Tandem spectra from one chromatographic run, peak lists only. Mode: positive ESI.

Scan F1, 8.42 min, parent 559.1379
<peaks>
[559.1324, 999]
[357.0695, 48]
[302.0633, 37]
[301.2123, 76]
[301.0624, 36]
[287.0072, 36]
[223.0655, 38]
</peaks>

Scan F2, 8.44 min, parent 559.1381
<peaks>
[559.1301, 999]
[358.0704, 27]
[357.0670, 24]
[355.0682, 23]
[339.1032, 13]
[305.0118, 14]
[283.0474, 17]
[227.0907, 15]
[227.0472, 14]
[223.0616, 19]
[218.9238, 17]
[216.9246, 27]
[80.9484, 14]
</peaks>

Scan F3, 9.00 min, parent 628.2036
<peaks>
[625.0334, 174]
[431.0864, 100]
[430.0845, 77]
[371.1013, 159]
[359.0304, 328]
[358.0659, 131]
[357.0708, 311]
[356.0669, 294]
[355.0710, 999]
[300.0585, 225]
[299.0659, 560]
[297.0894, 95]
[285.0102, 304]
[282.0499, 165]
[281.0518, 170]
[267.0038, 277]
[225.0448, 236]
[224.0648, 155]
[223.0661, 489]
[171.0132, 82]
[149.0453, 152]
[73.0468, 398]
</peaks>

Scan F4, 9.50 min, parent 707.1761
<peaks>
[707.1675, 999]
[405.3540, 31]
[373.0958, 44]
[359.0287, 32]
[358.0660, 31]
[357.0750, 53]
[355.0720, 36]
[286.0117, 31]
[237.1077, 33]
[226.9500, 37]
[224.0680, 30]
[184.0709, 80]
</peaks>

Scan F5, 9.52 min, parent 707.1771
<peaks>
[707.1689, 999]
[431.0923, 13]
[430.0851, 20]
[373.1025, 16]
[372.1029, 13]
[371.1823, 8]
[371.0993, 11]
[361.0251, 17]
[359.0315, 16]
[358.0721, 14]
[357.0655, 48]
[356.0664, 28]
[355.0702, 29]
[343.0250, 9]
[301.0587, 11]
[299.0608, 14]
[286.0086, 12]
[223.0651, 20]
[221.0814, 8]
[184.0770, 21]
[138.0511, 8]
[73.0458, 9]
</peaks>

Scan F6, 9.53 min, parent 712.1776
<peaks>
[710.1665, 658]
[709.1686, 999]
[708.1744, 186]
[284.8087, 30]
[184.8910, 36]
</peaks>

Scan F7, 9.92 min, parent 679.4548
<peaks>
[407.3577, 87]
[406.3581, 411]
[405.3503, 999]
[311.2762, 80]
[295.2476, 82]
[243.2065, 67]
[237.1129, 66]
[229.1966, 68]
[227.1818, 72]
[217.1940, 120]
[215.1796, 171]
[203.1790, 361]
[191.1802, 116]
[189.1631, 135]
[185.1328, 82]
[149.1279, 82]
[138.0553, 559]
[133.1011, 88]
[120.0436, 126]
[111.1176, 75]
[109.1008, 104]
[69.0697, 65]
</peaks>

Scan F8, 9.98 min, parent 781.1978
<peaks>
[781.1870, 999]
[431.0864, 49]
[430.0971, 42]
[429.0884, 29]
[375.0835, 26]
[373.0890, 45]
[372.1046, 53]
[371.1016, 57]
[360.0314, 29]
[359.0605, 24]
[359.0292, 36]
[357.0698, 132]
[356.0669, 56]
[355.0684, 143]
[301.0594, 27]
[300.0572, 32]
[299.0613, 97]
[285.0100, 49]
[225.0441, 32]
[223.0611, 49]
[167.0566, 27]
[149.0456, 27]
</peaks>

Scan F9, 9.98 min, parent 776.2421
<peaks>
[503.1046, 116]
[446.1141, 89]
[445.1220, 239]
[431.0925, 124]
[430.0891, 172]
[429.0880, 417]
[373.0990, 132]
[372.0997, 247]
[371.1011, 857]
[360.0295, 105]
[359.0263, 227]
[357.0682, 254]
[356.0707, 320]
[355.0684, 999]
[341.0181, 94]
[299.0622, 350]
[298.0783, 106]
[297.0827, 155]
[285.0089, 137]
[281.0507, 197]
[225.0417, 93]
[223.0631, 302]
</peaks>

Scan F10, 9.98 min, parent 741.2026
<peaks>
[503.1022, 76]
[430.0815, 99]
[429.0845, 178]
[417.0414, 116]
[416.0362, 190]
[415.0380, 295]
[361.0331, 101]
[360.0280, 134]
[359.0277, 335]
[355.0710, 286]
[342.0302, 90]
[341.0164, 322]
[301.0611, 121]
[300.0640, 223]
[299.0634, 999]
[282.0529, 99]
[281.0509, 310]
[226.0412, 122]
[223.0678, 90]
[221.0846, 112]
[167.0580, 117]
[149.0450, 217]
</peaks>

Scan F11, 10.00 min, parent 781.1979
<peaks>
[781.1883, 999]
[431.0968, 32]
[430.0923, 44]
[373.0986, 41]
[372.0988, 46]
[371.1021, 31]
[361.0311, 30]
[360.0287, 45]
[359.0292, 37]
[358.0682, 54]
[357.0698, 82]
[356.0716, 72]
[355.0730, 101]
[343.0139, 22]
[302.0681, 21]
[300.0581, 38]
[299.0608, 52]
[281.0548, 28]
[224.0662, 22]
[223.0655, 37]
[149.0445, 27]
[73.0457, 28]
</peaks>

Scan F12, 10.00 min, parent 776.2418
<peaks>
[503.1083, 99]
[445.1217, 117]
[431.0860, 71]
[430.0887, 99]
[429.0866, 319]
[373.0974, 109]
[372.0995, 141]
[371.1023, 416]
[361.0253, 70]
[360.0362, 71]
[359.0259, 208]
[357.0697, 170]
[356.0704, 304]
[355.0703, 999]
[341.0171, 101]
[300.0598, 74]
[299.0623, 236]
[297.0823, 107]
[281.0492, 149]
[225.0492, 102]
[224.0654, 101]
[223.0622, 138]
</peaks>

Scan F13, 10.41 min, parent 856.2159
<peaks>
[856.2051, 999]
[448.1141, 90]
[447.1159, 70]
[446.1220, 78]
[431.0859, 168]
[430.0868, 96]
[429.0879, 109]
[374.0956, 95]
[373.0984, 302]
[372.0993, 140]
[371.1052, 158]
[360.0214, 85]
[359.0307, 138]
[358.0689, 105]
[357.0652, 424]
[356.0682, 195]
[355.0685, 539]
[301.0628, 104]
[300.0657, 80]
[299.0626, 92]
[223.0634, 97]
[149.0466, 88]
</peaks>

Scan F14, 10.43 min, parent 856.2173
<peaks>
[856.2094, 999]
[448.1170, 112]
[447.1186, 113]
[432.0847, 122]
[431.0855, 205]
[430.0894, 104]
[429.0953, 126]
[374.0997, 161]
[373.1007, 249]
[372.1034, 276]
[371.1014, 298]
[361.0268, 159]
[360.0262, 106]
[359.0287, 225]
[358.0679, 163]
[357.0673, 649]
[356.0678, 394]
[355.0709, 457]
[300.0621, 108]
[299.0677, 179]
[285.0092, 97]
[223.0659, 93]
</peaks>

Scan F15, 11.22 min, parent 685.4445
<peaks>
[685.5318, 7]
[685.4357, 999]
</peaks>

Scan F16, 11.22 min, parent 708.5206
<peaks>
[705.3958, 38]
[665.4557, 142]
[664.4557, 468]
[663.4548, 835]
[609.3960, 75]
[608.3969, 299]
[607.3890, 999]
[553.3348, 57]
[552.3296, 299]
[551.3290, 620]
[496.2585, 86]
[495.2646, 404]
[357.0929, 40]
[259.9200, 39]
[237.1073, 40]
[226.9462, 63]
[216.9250, 43]
[181.0818, 50]
[153.0511, 42]
</peaks>

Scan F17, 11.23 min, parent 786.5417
<peaks>
[664.4549, 190]
[663.4548, 366]
[608.3892, 65]
[607.3889, 272]
[552.3327, 99]
[551.3277, 110]
[495.2668, 74]
[226.9531, 76]
[193.0827, 37]
[125.0898, 95]
[124.0859, 999]
[122.0965, 477]
[90.9759, 38]
</peaks>

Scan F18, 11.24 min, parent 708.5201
<peaks>
[665.4553, 88]
[664.4557, 298]
[663.4556, 660]
[609.3966, 97]
[608.3959, 289]
[607.3914, 999]
[607.3239, 30]
[553.3351, 73]
[552.3329, 208]
[551.3298, 770]
[496.2712, 145]
[495.2654, 574]
[439.1992, 64]
[295.1512, 48]
[226.9489, 49]
[158.9658, 46]
[80.9465, 30]
</peaks>

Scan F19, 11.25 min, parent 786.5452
<peaks>
[664.4644, 191]
[663.4573, 247]
[608.3944, 103]
[607.3976, 180]
[552.3317, 46]
[551.3270, 166]
[495.2642, 68]
[226.9498, 36]
[125.0892, 54]
[124.0865, 999]
[123.0966, 41]
[122.0958, 314]
</peaks>

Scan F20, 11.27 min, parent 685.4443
<peaks>
[685.4355, 999]
</peaks>

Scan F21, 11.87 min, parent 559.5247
<peaks>
[559.5168, 999]
[557.4941, 55]
[557.4029, 71]
[556.4919, 52]
[407.2353, 61]
[321.1328, 77]
[301.1738, 55]
[226.9523, 77]
[216.9210, 63]
[197.0794, 75]
[179.0697, 55]
[158.9654, 179]
[90.9765, 143]
</peaks>

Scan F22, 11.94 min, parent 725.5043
<peaks>
[725.5095, 66]
[722.4105, 88]
[687.4572, 127]
[686.4379, 453]
[685.4331, 999]
[647.4290, 63]
[455.1715, 57]
[420.8896, 73]
[352.9959, 51]
[265.1229, 54]
[251.1286, 75]
[226.9530, 202]
</peaks>

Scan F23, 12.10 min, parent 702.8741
<peaks>
[430.9077, 105]
[371.8347, 57]
[362.9236, 223]
[294.9352, 147]
[226.9514, 999]
[216.9200, 58]
[204.9869, 58]
[158.9631, 378]
[90.9778, 136]
</peaks>

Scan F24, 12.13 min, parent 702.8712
<peaks>
[430.9132, 73]
[362.9255, 193]
[294.9379, 58]
[227.9552, 42]
[226.9512, 999]
[158.9638, 165]
[90.9761, 74]
</peaks>

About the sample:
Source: Homo sapiens
Mass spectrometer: maXis
Preparation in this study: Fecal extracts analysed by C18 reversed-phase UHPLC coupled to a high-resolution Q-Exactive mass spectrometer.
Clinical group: ulcerative colitis
Material: feces
Dataset: IBD Severity Part 2 Human Samples
